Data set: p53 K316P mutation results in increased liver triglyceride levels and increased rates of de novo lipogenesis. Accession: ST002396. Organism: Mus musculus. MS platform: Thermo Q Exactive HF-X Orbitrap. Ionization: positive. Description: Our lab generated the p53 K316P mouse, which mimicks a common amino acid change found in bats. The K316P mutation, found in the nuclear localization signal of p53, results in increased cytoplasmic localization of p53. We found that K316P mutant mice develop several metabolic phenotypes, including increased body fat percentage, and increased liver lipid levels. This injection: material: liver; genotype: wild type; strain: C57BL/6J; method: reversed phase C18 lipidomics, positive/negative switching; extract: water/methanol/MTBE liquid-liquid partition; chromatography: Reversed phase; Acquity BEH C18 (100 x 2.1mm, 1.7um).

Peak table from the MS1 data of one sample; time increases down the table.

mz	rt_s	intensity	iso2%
290.2690	196	1.0e6	-
1611.7560	196	8.5e5	-
336.3259	196	6.8e5	-
606.4705	196	6.0e5	-
284.2948	196	4.9e5	-
378.3365	196	4.8e5	-
1614.2371	196	4.2e5	-
914.5425	196	4.0e5	-
674.5064	196	4.0e5	-
1293.6139	197	1.1e6	-
1292.1340	197	7.0e5	-
256.2997	197	4.1e5	-
897.7749	197	4.0e5	-
342.3364	197	3.9e5	-
631.4736	197	3.9e5	-
426.3575	199	2.4e7	5
570.4564	199	6.2e5	-
1203.8605	199	5.7e5	-
978.4397	199	5.5e5	-
429.2878	199	4.8e5	-
685.3421	199	4.7e5	-
335.2941	200	8.7e5	-
642.5143	200	5.0e5	-
418.3295	200	4.2e5	-
376.3186	201	1.8e6	-
915.4583	201	6.6e5	-
607.5031	201	4.7e5	-
631.5027	202	3.6e6	-
544.3374	202	2.7e6	-
352.3206	202	1.3e6	-
560.3114	202	8.5e5	-
580.3607	202	7.2e5	-
707.5181	202	6.4e5	-
552.3849	202	5.5e5	-
652.5129	202	4.2e5	-
374.3031	204	2.0e6	-
1017.6864	204	1.8e6	-
618.2461	204	1.3e6	-
1107.7871	204	1.1e6	-
502.3479	204	7.8e5	-
